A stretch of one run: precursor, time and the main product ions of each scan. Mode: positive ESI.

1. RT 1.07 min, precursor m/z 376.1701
[
84.0454:10
84.0821:4
86.0991:4
88.0422:3
97.0280:6
102.0577:10
110.0372:7
110.0744:5
128.0486:5
129.1068:7
130.0477:12
132.1057:4
133.0602:4
135.0294:10
138.0469:4
141.0636:5
141.0979:5
142.0630:4
143.1163:13
148.0621:6
149.0726:3
150.0885:7
152.0555:100
153.0394:14
154.0547:4
156.0984:9
159.0782:11
178.0832:5
181.1024:5
183.1142:14
184.0987:4
201.0877:4
201.1213:9
215.1525:4
216.1198:5
306.0184:4
]

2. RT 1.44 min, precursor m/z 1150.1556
[
229.1537:100
230.1549:15
231.1677:13
232.1656:3
]

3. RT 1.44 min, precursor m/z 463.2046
[
84.0823:11
86.0966:15
94.0677:5
110.0707:8
127.0898:6
129.0993:8
131.1240:6
141.0717:9
156.0335:5
159.0782:7
169.0936:6
183.0803:5
183.1097:7
184.0766:7
184.1188:6
185.0531:5
189.0886:10
193.1343:6
195.0719:8
201.0947:7
201.1241:14
211.1462:5
217.0787:5
242.0999:100
243.1062:9
244.1060:5
244.1321:5
253.0865:7
254.0247:5
259.1269:5
271.1664:5
302.1772:6
310.1077:5
347.1607:7
357.1727:6
362.7083:6
]

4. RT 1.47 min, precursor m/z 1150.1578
[
229.1539:100
230.1555:12
231.1688:19
]

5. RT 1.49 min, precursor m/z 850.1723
[
185.1686:2
229.1528:100
230.1561:18
231.1677:14
232.1659:3
233.1485:2
622.0293:5
807.9916:4
]

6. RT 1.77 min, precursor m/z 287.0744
[
88.0414:2
94.0423:3
95.0250:4
100.0460:2
110.0738:2
112.0508:73
113.0524:2
113.0700:2
119.0333:3
127.0871:3
129.1051:11
130.0684:3
133.0951:2
136.0617:100
137.0598:6
140.0666:2
158.0886:3
169.0586:3
170.0612:2
171.1165:2
173.0937:4
181.1000:2
183.1112:3
191.0948:3
226.1156:2
227.1039:2
]

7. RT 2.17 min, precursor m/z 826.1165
[
146.0600:3
188.0696:42
189.0719:7
205.0965:28
206.1002:3
622.0272:100
623.0349:11
]

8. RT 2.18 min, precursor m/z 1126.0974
[
146.0620:4
188.0699:75
189.0757:8
205.0956:100
206.0983:16
207.1052:2
922.0087:14
923.0085:4
]

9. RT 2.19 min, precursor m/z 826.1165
[
132.0823:2
146.0605:5
159.0908:3
188.0697:63
189.0722:6
205.0967:26
206.0978:4
622.0273:100
623.0294:18
]

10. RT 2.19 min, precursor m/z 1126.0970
[
146.0602:4
188.0699:70
189.0719:10
205.0962:100
206.0999:11
922.0087:11
923.0170:2
]

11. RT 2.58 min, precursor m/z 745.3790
[
101.0742:4
129.1010:9
175.1153:14
201.0827:4
204.0858:4
213.0848:4
215.1204:4
228.1347:6
229.1508:4
230.1135:5
242.1955:4
244.1303:9
244.1585:4
245.0796:4
258.1082:4
287.1330:5
301.1411:4
317.1449:5
329.1385:8
344.1806:4
359.1521:4
360.1397:4
371.1593:4
375.1846:4
413.1656:5
414.2299:4
442.2286:4
472.2345:4
485.2052:5
486.2580:4
488.2973:4
500.2368:4
742.3696:14
743.3686:8
743.4160:5
745.3831:100
]

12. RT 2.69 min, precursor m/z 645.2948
[
101.0734:5
156.0768:13
183.1477:6
185.0925:13
186.0942:5
187.1048:13
207.1256:5
213.0866:17
235.1174:16
236.1211:5
243.1308:5
244.1315:12
253.1285:89
254.1304:15
258.1070:17
276.1204:11
315.1284:5
326.1663:8
343.1951:10
344.1691:6
372.1681:14
401.1832:6
402.1973:6
415.2379:5
431.1772:7
432.1758:6
454.2267:8
461.1978:5
501.2083:14
629.2709:5
630.2540:5
642.2506:100
642.3566:6
643.2511:71
643.3306:14
643.3878:7
]

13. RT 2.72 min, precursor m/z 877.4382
[
147.0755:7
187.1060:6
200.1103:5
215.1409:5
244.1308:6
254.1559:5
352.1946:5
357.1990:5
373.1800:8
387.1490:12
441.1934:5
464.2281:7
481.2325:6
482.1805:5
488.2765:5
493.2045:11
504.2202:5
513.2212:5
526.2582:5
541.2104:5
559.2399:6
560.2410:6
574.2727:5
614.2522:7
630.2816:10
631.2627:8
635.3004:9
663.3094:26
664.3110:12
707.3372:12
708.3402:5
713.3035:6
874.4019:6
874.4804:6
875.4337:10
877.4418:100
]

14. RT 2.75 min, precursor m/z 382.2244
[
84.0825:15
86.0974:5
101.0728:3
102.0553:3
110.0718:41
111.0741:3
114.0562:10
116.0709:3
120.0807:5
129.1022:88
130.1040:6
136.0752:4
141.1019:3
147.1134:4
153.0668:3
156.0767:100
157.0777:8
166.0604:4
169.0952:5
169.1329:34
170.1355:4
171.0748:3
186.1236:36
187.1259:3
189.0880:3
197.1277:36
198.1310:3
223.1526:5
234.1228:3
249.0939:3
251.1512:9
269.1594:29
270.1626:6
281.1590:5
299.1700:3
310.2082:7
]

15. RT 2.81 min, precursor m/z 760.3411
[
129.1070:15
185.0910:14
201.0874:11
213.1271:14
229.1546:13
243.1350:15
244.1261:18
249.1023:13
297.1513:11
341.1777:10
377.2087:11
401.1925:16
402.2098:14
403.2245:14
414.2202:12
433.2456:14
449.1895:11
454.2271:17
455.2117:12
471.2476:11
472.2260:15
499.2570:15
511.2115:13
529.2432:11
532.2140:12
540.2491:12
602.7341:12
607.2962:15
672.2913:11
710.3105:11
745.3248:15
757.3385:17
757.4022:74
757.8338:12
758.4048:97
760.3365:100
]

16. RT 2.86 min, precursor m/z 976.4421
[
215.1335:5
230.1150:5
293.1128:3
298.1857:3
302.1124:3
310.1380:3
342.1880:4
343.1371:3
343.2052:10
344.1797:3
346.1282:4
359.1464:4
441.1893:3
443.1764:6
443.2369:3
445.1689:3
488.2034:3
502.2793:4
504.2605:5
514.2139:6
522.2145:4
532.2211:41
533.2262:12
570.3241:4
576.2814:3
658.3675:3
659.2508:4
671.2932:4
672.2834:5
683.2802:4
746.3228:6
823.4501:3
972.4263:3
973.5402:5
974.4360:5
976.4482:100
]

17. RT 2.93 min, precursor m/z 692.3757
[
129.1020:17
147.0750:23
181.1007:16
187.1071:21
213.0876:27
213.1210:20
230.1142:18
240.1313:54
241.0830:21
245.1030:24
259.0936:19
301.1518:16
313.1897:17
314.1279:22
316.1175:18
318.1457:22
332.1454:16
342.1279:86
343.1317:27
345.1737:47
346.1815:20
360.1338:28
373.1700:19
376.1862:91
401.2024:16
413.1625:100
414.1685:34
415.1824:20
416.1804:17
431.1814:40
432.1838:22
528.2344:18
559.2416:17
689.2975:17
689.3537:20
690.3519:51
]

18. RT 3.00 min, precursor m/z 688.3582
[
129.1037:29
147.0760:19
157.0981:16
169.0961:19
187.1066:24
198.0836:16
200.1386:25
201.1221:16
215.1155:19
215.1365:28
228.1344:29
229.1169:27
229.1541:20
240.1362:28
243.1084:94
244.0918:16
244.1301:29
244.1636:36
245.1147:56
286.1376:23
297.1540:21
300.1303:24
311.1736:20
314.1794:100
342.1779:38
343.1824:19
354.1821:17
371.2058:26
382.2482:17
385.2090:20
428.2234:28
438.2081:46
456.2225:18
541.3095:32
542.3137:16
551.2938:26
]

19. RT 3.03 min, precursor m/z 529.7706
[
86.0983:11
129.1032:19
131.1166:10
169.0981:14
169.1322:9
173.0916:12
183.0757:8
185.0929:9
187.1088:19
199.1791:8
201.1216:11
203.1037:10
211.1425:10
213.0856:8
214.1538:9
215.1373:10
225.1235:10
227.1027:8
228.1343:8
229.1196:13
229.1533:100
230.1552:10
231.0982:16
242.1489:30
243.1389:8
244.1273:7
246.1796:7
247.1089:8
300.1878:17
301.1476:9
302.1326:13
315.1636:7
329.1823:7
342.1273:10
414.2341:7
429.1602:8
]

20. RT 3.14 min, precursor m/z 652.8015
[
129.1009:73
136.0786:12
147.1097:13
157.1354:18
171.1118:15
185.1284:26
187.1073:19
197.1254:17
201.1241:19
203.1022:13
215.1414:12
226.1163:16
229.0896:33
229.1191:27
229.1529:24
233.1639:24
243.1348:19
244.1272:50
245.1282:12
258.1426:12
261.1567:33
263.1382:14
276.1570:28
296.1529:15
314.1706:100
315.1745:15
342.1757:72
345.1738:17
355.1538:12
399.2556:25
505.2330:15
567.2637:12
597.2702:14
637.3549:17
650.3047:13
652.8038:51
]

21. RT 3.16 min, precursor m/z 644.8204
[
158.0929:7
175.1177:7
186.0861:19
186.1247:12
197.0907:11
201.1209:10
214.1177:100
215.1175:13
215.1348:10
230.1134:20
232.1385:31
272.1601:12
285.1554:43
301.1137:11
311.1713:8
316.1126:11
344.1752:11
345.2258:7
371.2247:7
383.1524:11
400.1838:23
415.1760:9
416.2588:12
429.1953:6
430.1533:19
501.2287:9
512.1993:11
529.2276:27
530.2361:13
602.3225:15
611.2717:11
628.2937:23
641.4484:15
642.3634:10
642.4381:8
644.8148:11
]

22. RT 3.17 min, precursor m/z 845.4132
[
187.1045:21
188.1080:11
217.0786:15
229.1527:16
243.1297:13
244.0925:12
244.1225:16
298.1598:10
303.1019:31
342.1279:18
355.1977:18
358.1698:12
373.1687:13
373.2093:100
374.1374:61
374.2107:31
377.1469:23
378.1671:12
403.1915:13
413.1683:11
445.2140:17
473.2059:19
484.2326:13
502.2584:23
530.2424:28
583.2938:11
601.3218:13
602.3185:21
614.3035:11
630.2997:16
631.3087:13
730.3332:11
730.3705:14
807.9875:13
843.4164:18
843.4579:15
]

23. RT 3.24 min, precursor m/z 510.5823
[
86.0992:4
102.0567:4
110.0735:7
116.0718:3
120.0813:4
129.1027:5
136.0750:14
143.1198:3
156.0747:3
157.1332:3
169.0968:10
175.1174:7
183.1458:3
187.1089:4
197.1268:4
199.1788:8
201.0870:5
201.1213:4
213.1223:100
214.1259:12
215.1342:6
226.1222:3
227.1032:3
227.1725:13
229.1170:5
229.1521:5
284.1582:20
285.1606:3
286.1404:4
287.1325:4
298.2147:5
304.1609:7
380.1695:3
417.2419:5
488.2822:12
489.2783:3
]

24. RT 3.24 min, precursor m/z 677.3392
[
86.0984:28
129.1002:16
157.1331:17
171.1128:22
183.1497:19
185.0916:22
185.1289:38
187.0678:15
187.1094:15
197.1277:31
199.1060:21
201.1226:30
203.1019:23
205.0831:14
209.0896:18
211.1414:19
213.0863:48
215.1376:39
217.0808:24
228.1332:20
229.1165:35
229.1506:24
231.0961:86
243.1344:23
247.1095:23
265.0892:24
270.1420:24
272.1581:15
286.1398:18
288.1558:22
330.1652:28
344.1812:14
362.1348:100
363.1404:22
431.2079:16
677.3438:22
]

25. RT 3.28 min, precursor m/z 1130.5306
[
204.0822:3
315.1247:3
359.2372:3
360.2143:3
402.2312:2
415.1773:4
416.2681:2
500.2340:3
503.2464:4
529.2192:5
582.2690:2
602.3086:3
603.3049:4
605.2874:2
611.2803:3
628.2949:12
629.2963:6
629.3571:2
635.2667:3
656.3085:3
685.3122:3
686.3661:3
732.3491:4
736.3853:3
745.5294:2
830.3514:2
871.3813:7
872.3922:3
917.4075:3
925.4030:4
942.4229:4
943.4246:4
1055.4921:9
1056.5167:4
1115.8442:2
1130.5380:100
]

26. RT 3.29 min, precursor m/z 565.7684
[
86.0975:59
120.0830:31
129.0994:27
136.0734:25
143.1174:27
156.0807:31
159.0805:37
173.1265:43
185.1279:26
185.1640:60
187.0700:62
189.1230:89
201.1211:45
213.0848:31
213.1582:24
214.1185:32
215.1406:40
217.0804:28
229.1186:41
229.1543:27
235.1091:46
244.1379:25
245.0795:51
258.1479:40
263.1032:28
263.1376:32
264.1071:24
265.1533:42
279.1358:96
286.1356:25
302.1021:100
303.1001:25
394.1601:26
421.1726:53
430.1563:24
449.1650:27
]

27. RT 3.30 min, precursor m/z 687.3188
[
86.0980:17
130.0515:19
148.0607:51
159.1125:28
185.1288:18
187.0695:17
187.1085:48
211.1457:19
213.1218:21
215.1348:26
217.1160:18
227.1000:19
228.1315:17
229.1166:25
229.1568:40
230.1101:21
231.1321:29
244.1315:20
245.1189:18
258.1398:28
259.1301:19
260.1278:24
261.1419:100
262.1459:18
270.1763:18
343.1967:20
345.2086:29
358.1605:21
385.2105:18
471.2510:18
472.2701:35
557.2565:34
558.2507:20
684.3385:20
685.3660:30
685.4044:27
]

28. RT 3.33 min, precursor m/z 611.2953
[
120.0825:4
127.0860:4
147.0757:12
155.0829:10
156.0869:4
173.0961:7
186.0851:5
187.1057:15
197.1215:5
201.1211:16
202.0809:8
211.1423:5
213.1219:5
215.1460:8
217.1141:7
219.0999:4
221.1275:4
228.1292:4
229.1176:6
229.1564:6
230.1185:4
243.1273:6
244.1273:100
245.1310:18
246.1251:4
247.1095:4
276.1331:4
277.1170:5
278.1474:4
279.1371:7
285.1535:4
318.1134:5
357.2079:5
522.2518:4
608.3054:4
609.3199:9
]

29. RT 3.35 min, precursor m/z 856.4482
[
143.1165:12
187.1072:15
197.1289:12
215.1388:16
228.1330:18
229.1253:18
229.1543:70
243.1296:14
244.1276:20
263.1309:12
299.1671:20
330.1393:33
340.1865:17
350.1003:15
356.1946:20
357.2032:22
398.1948:12
414.2349:15
415.2313:27
416.2232:14
425.2135:21
443.2235:33
472.2419:18
500.2512:14
517.2681:35
583.2798:15
593.2828:11
600.3124:23
601.2949:17
610.2987:50
611.2795:29
628.3058:100
629.3063:38
641.3501:16
668.3650:20
856.4506:100
]

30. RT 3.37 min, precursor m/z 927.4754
[
87.0591:9
196.0991:9
201.1185:7
203.1362:6
204.0820:6
212.1024:12
215.1373:8
229.1151:6
245.1861:6
253.0999:7
259.0972:8
260.1604:8
272.1569:7
302.1349:6
325.1873:12
327.1241:11
373.1623:11
403.2534:7
440.2124:10
457.2237:17
471.2559:89
472.2536:18
586.2748:27
587.2833:7
668.3249:12
683.3549:6
685.3477:7
781.4119:36
782.4076:12
910.4552:7
910.5023:7
923.0338:11
923.4456:7
924.4481:13
925.4821:9
927.4818:100
]

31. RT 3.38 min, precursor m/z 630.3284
[
129.1040:19
130.0505:10
147.0740:12
183.1560:11
185.1254:13
187.1051:25
203.1022:21
205.1185:10
213.1228:12
215.1367:21
217.1340:9
227.1036:12
228.1323:47
229.1172:27
229.1511:40
230.1202:10
241.0789:10
242.1494:11
244.1339:11
245.1119:100
246.1130:9
263.1304:11
285.1541:14
286.1755:21
287.1799:12
299.1743:10
341.2155:12
367.2373:9
376.1509:9
401.2038:11
403.1948:10
513.2681:10
515.2495:14
627.3876:12
628.3528:22
630.3217:26
]

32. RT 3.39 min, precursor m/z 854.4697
[
86.0979:6
187.1069:14
200.1032:7
228.1277:6
229.1539:8
258.1101:6
300.1854:7
314.1479:6
328.1635:7
341.2139:9
356.1892:8
425.1739:7
427.2323:11
441.2539:8
442.2004:14
510.2604:9
527.2950:19
538.2620:29
539.2570:11
540.2536:5
540.3112:12
555.2867:46
556.2846:15
597.3305:5
623.3487:7
628.3090:7
640.3724:14
641.3753:10
650.3604:6
651.3444:46
652.3397:16
668.3746:100
669.3738:35
670.3390:10
851.3965:6
854.4738:27
]

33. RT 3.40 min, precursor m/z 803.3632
[
187.1427:14
201.1217:10
227.1031:9
229.1545:12
230.1570:11
244.1207:14
263.1432:8
316.1486:8
359.2284:8
384.1579:8
429.1907:9
483.2174:8
487.2290:9
504.1738:15
544.2213:8
545.2304:9
558.2489:100
559.2524:25
575.2044:9
589.2918:10
605.2842:10
606.2908:8
613.3204:9
614.2943:9
617.3040:19
656.2834:11
674.3022:15
684.3675:9
716.3408:11
766.3511:10
787.3853:14
795.3929:8
799.4316:11
800.3662:10
800.4641:11
801.4184:28
]

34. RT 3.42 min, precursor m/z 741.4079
[
129.1037:10
138.0529:8
147.0747:8
159.0861:7
169.1347:9
171.1152:8
183.1115:8
185.1631:8
190.0803:9
199.1082:12
201.1213:8
211.1424:8
212.1045:14
213.0867:8
213.1221:13
216.1050:7
227.1030:61
228.1026:9
229.1199:7
229.1506:12
243.1293:12
244.1278:23
259.1027:9
303.1668:12
340.1847:26
341.1765:11
373.1681:22
454.2222:10
456.2827:10
512.2365:22
529.2599:100
530.2627:35
531.2601:9
612.2900:7
738.3466:10
741.4145:18
]

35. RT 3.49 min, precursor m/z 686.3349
[
86.0972:8
129.1038:16
136.0772:8
157.0966:9
183.1505:21
185.1653:8
187.1062:8
201.1216:9
211.1419:31
213.1241:11
213.1589:10
215.1364:11
229.1502:17
232.1287:40
242.1481:8
245.1158:10
272.1616:9
279.1329:48
310.1406:8
324.2299:12
326.2069:9
344.1716:7
358.1995:10
395.2696:14
429.1959:9
439.2555:12
442.1973:10
455.2604:12
457.2248:7
466.2984:11
565.3734:13
620.3045:9
629.7983:16
684.3372:10
684.4277:28
686.3380:100
]

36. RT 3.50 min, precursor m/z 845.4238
[
110.0729:15
187.1100:13
197.1290:21
201.1215:16
215.1390:21
217.0862:10
217.1160:11
228.0988:12
229.1535:24
243.1373:14
244.1348:13
245.1151:17
258.1055:11
268.1641:11
286.1340:11
314.1642:11
315.1748:11
343.1903:11
344.1796:16
355.1917:11
356.1405:17
360.1920:11
361.1573:11
385.2050:12
429.2305:17
440.2401:13
442.2617:25
469.2312:15
487.2355:100
488.2393:18
511.2506:10
542.3181:11
588.2866:18
792.4369:11
843.4487:36
845.4322:38
]

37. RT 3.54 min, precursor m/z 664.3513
[
120.0821:4
129.1032:6
187.1026:6
197.1260:4
201.1218:9
215.1394:21
216.0965:5
219.1323:7
226.1098:5
227.1009:5
229.1144:10
229.1557:5
233.1635:5
244.1258:5
247.1100:100
248.1117:9
249.1063:7
279.1379:5
284.1931:5
318.1432:5
330.1620:4
343.1885:4
371.1595:4
388.1841:5
440.2160:4
454.2321:4
456.2523:4
482.3535:4
541.3555:4
542.3198:4
553.2910:4
640.4048:6
661.3591:9
662.2888:4
662.3515:6
664.3591:6
]

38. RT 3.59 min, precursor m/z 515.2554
[
86.0985:14
104.0535:31
120.0801:25
129.1013:19
143.1171:27
147.1139:11
171.1101:22
185.1269:13
186.1275:10
191.1181:14
199.1810:12
201.1229:19
206.0996:32
217.1207:11
219.1126:14
228.1329:21
229.1192:14
229.1547:22
243.1324:12
245.1136:12
248.1599:13
251.1203:100
252.1211:20
253.1245:10
263.1365:25
264.1334:14
279.1142:23
286.1391:12
288.1396:10
327.2046:12
373.1675:12
414.2723:14
442.2754:29
443.2794:13
446.2565:45
447.2609:12
]

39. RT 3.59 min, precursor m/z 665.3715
[
120.0670:9
129.1009:13
187.1090:6
201.1215:56
202.1243:6
215.1373:8
219.1323:50
220.1370:8
229.1169:100
229.1560:7
230.1215:10
243.1321:8
247.1105:8
258.1439:7
263.1378:9
318.1981:9
330.1658:14
357.2112:6
369.1776:8
387.1857:17
458.2577:12
468.2381:6
484.2536:8
486.2554:27
487.2581:9
500.2692:6
556.3186:9
599.3431:14
600.3448:7
603.3145:24
604.3119:6
606.3480:9
612.3550:6
656.3687:6
663.3516:7
665.3765:22
]

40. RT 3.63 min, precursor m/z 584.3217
[
86.0980:7
120.0821:7
126.0547:5
129.1010:11
136.0746:5
183.1484:90
184.1506:12
185.1625:4
187.1059:4
201.1227:9
211.1428:60
212.1470:8
213.1624:5
229.1170:4
229.1523:24
242.1499:4
244.1284:8
247.1111:4
261.1556:7
263.1370:5
270.1812:5
286.1348:4
286.1750:13
308.1932:15
343.1580:4
357.1794:4
358.1944:4
424.2180:9
430.7284:10
479.2533:100
479.7566:47
480.2580:22
480.7549:5
481.2502:4
534.2858:4
584.3223:11
]

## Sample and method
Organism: Mus musculus
Mass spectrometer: maXis 4G
Treatment: vehicle
Extract: methanol-water (7:3)
Material: duodenum
Data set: Bile acids gavage experiment
